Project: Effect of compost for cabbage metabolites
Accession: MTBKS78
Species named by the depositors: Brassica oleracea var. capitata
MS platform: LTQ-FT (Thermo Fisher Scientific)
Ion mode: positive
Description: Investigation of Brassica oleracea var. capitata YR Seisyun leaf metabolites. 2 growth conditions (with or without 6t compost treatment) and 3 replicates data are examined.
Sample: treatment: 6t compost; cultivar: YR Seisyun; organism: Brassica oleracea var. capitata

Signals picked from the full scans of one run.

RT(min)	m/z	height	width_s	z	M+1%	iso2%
50.47	235.186	1.1e4	15	-	-	-
50.47	1119.768	1.1e4	27	-	-	-
50.51	266.232	1.8e4	46	-	-	-
50.54	1464.122	3.6e4	17	1	95	47
50.54	1340.838	3.4e4	23	1	65	37
50.54	366.272	3.1e4	28	2	32	-
50.54	758.570	2.0e4	48	-	-	-
50.54	1092.840	1.9e4	47	1	58	-
50.54	366.290	1.4e4	23	-	-	-
50.54	1101.612	1.3e4	105	1	89	-
50.54	1085.694	1.2e4	59	-	-	-
50.54	781.577	1.0e4	17	-	-	-
50.54	235.170	8.0e3	17	-	-	-
50.54	810.455	7.2e3	17	-	-	-
50.57	308.000	4.3e4	43	-	-	-
50.57	188.019	3.4e4	24	-	-	-
50.57	366.282	3.1e4	13	-	-	-
50.57	629.194	2.8e4	57	-	-	-
50.57	309.998	2.3e4	7	-	-	-
50.57	1464.067	1.3e4	17	-	-	-
50.57	366.287	1.2e4	21	-	-	-
50.57	1127.696	8.4e3	19	-	-	-
50.57	304.646	7.5e3	17	-	-	-
50.60	1176.696	2.3e4	32	-	-	-
50.60	735.572	1.2e4	19	-	-	-
50.60	1220.784	1.2e4	23	-	-	-
50.60	704.209	1.1e4	29	-	-	-
50.60	559.364	7.7e3	34	-	-	-
50.60	1114.729	7.4e3	25	-	-	-
50.63	309.997	3.0e4	46	-	-	-
50.63	117.589	1.3e4	28	-	-	-
50.63	249.206	1.1e4	21	-	-	-
50.66	380.027	3.1e4	13	-	-	-
50.66	777.233	1.1e4	33	-	-	-
50.66	740.523	9.6e3	25	-	-	-
50.69	810.436	8.4e3	19	-	-	-
50.72	1122.644	1.7e4	47	-	-	-
50.72	628.176	8.4e3	24	-	-	-
50.76	382.029	3.3e4	21	-	-	-
50.76	780.538	1.7e4	30	-	-	-
50.76	1139.695	1.3e4	22	-	-	-
50.76	726.344	1.2e4	11	-	-	-
50.76	1139.733	8.9e3	37	1	65	-
50.79	188.021	9.3e3	10	-	-	-
50.82	736.491	3.9e4	33	-	-	-
50.82	810.874	2.1e4	119	-	-	-
50.82	727.482	1.2e4	15	-	-	-
50.82	556.173	9.5e3	29	-	-	-
50.88	309.997	3.1e4	25	-	-	-
50.88	188.016	2.5e4	20	-	-	-
50.88	236.180	1.8e4	59	-	-	-
50.88	768.547	1.7e4	23	-	-	-
50.88	773.519	1.4e4	29	-	-	-
50.88	223.473	1.4e4	26	-	-	-
50.88	768.523	1.1e4	27	-	-	-
50.88	716.523	1.0e4	22	-	-	-
50.91	188.019	3.0e4	22	-	-	-
50.91	794.505	2.2e4	9	-	-	-
50.91	751.537	1.3e4	29	-	-	-
50.91	924.269	9.5e3	16	-	-	-
50.91	811.377	9.1e3	70	-	-	-
50.91	727.380	7.7e3	15	-	-	-
50.94	721.453	2.4e4	16	-	-	-
50.94	726.479	2.0e4	18	-	-	-
50.94	430.371	1.6e4	40	-	-	-
50.94	759.573	1.5e4	7	-	-	-
50.94	235.174	1.4e4	93	-	-	-
50.97	737.495	2.3e4	34	-	-	-
50.97	376.021	2.2e4	11	-	-	-
50.97	189.018	1.9e4	31	-	-	-
50.97	641.270	1.5e4	23	-	-	-
50.97	725.496	7.6e3	9	-	-	-
51.00	738.479	4.3e4	12	1	39	-
51.00	1317.755	2.5e4	32	-	-	-
51.00	818.413	1.7e4	55	-	-	-
51.00	608.268	1.2e4	40	-	-	-
51.00	810.939	7.8e3	14	-	-	-
51.03	188.019	3.2e4	18	-	-	-
51.03	1038.793	1.6e4	29	-	-	-
51.03	377.047	1.4e4	31	-	-	-
51.03	1359.810	1.3e4	17	-	-	-
51.03	768.582	7.4e3	19	-	-	-
51.06	810.400	3.6e4	30	1	41	-
51.06	589.483	2.5e4	27	-	-	-
51.09	1083.688	4.8e4	127	1	65	-
51.09	609.270	3.2e4	16	-	-	-
51.09	380.022	2.8e4	171	-	-	-
51.09	610.259	2.1e4	40	-	-	-
51.09	189.015	1.7e4	34	-	-	-
51.09	117.589	1.6e4	59	-	-	-
51.09	702.536	1.4e4	14	-	-	-
51.09	781.542	1.2e4	18	-	-	-
51.09	851.253	1.1e4	46	-	-	-
51.09	249.206	9.2e3	14	-	-	-
51.09	610.212	8.9e3	33	-	-	-
51.12	1022.771	1.5e4	9	-	-	-
51.12	237.187	9.8e3	40	-	-	-
51.12	1123.508	7.4e3	23	-	-	-
51.15	828.657	2.2e4	19	-	-	-
51.15	188.021	1.4e4	12	-	-	-
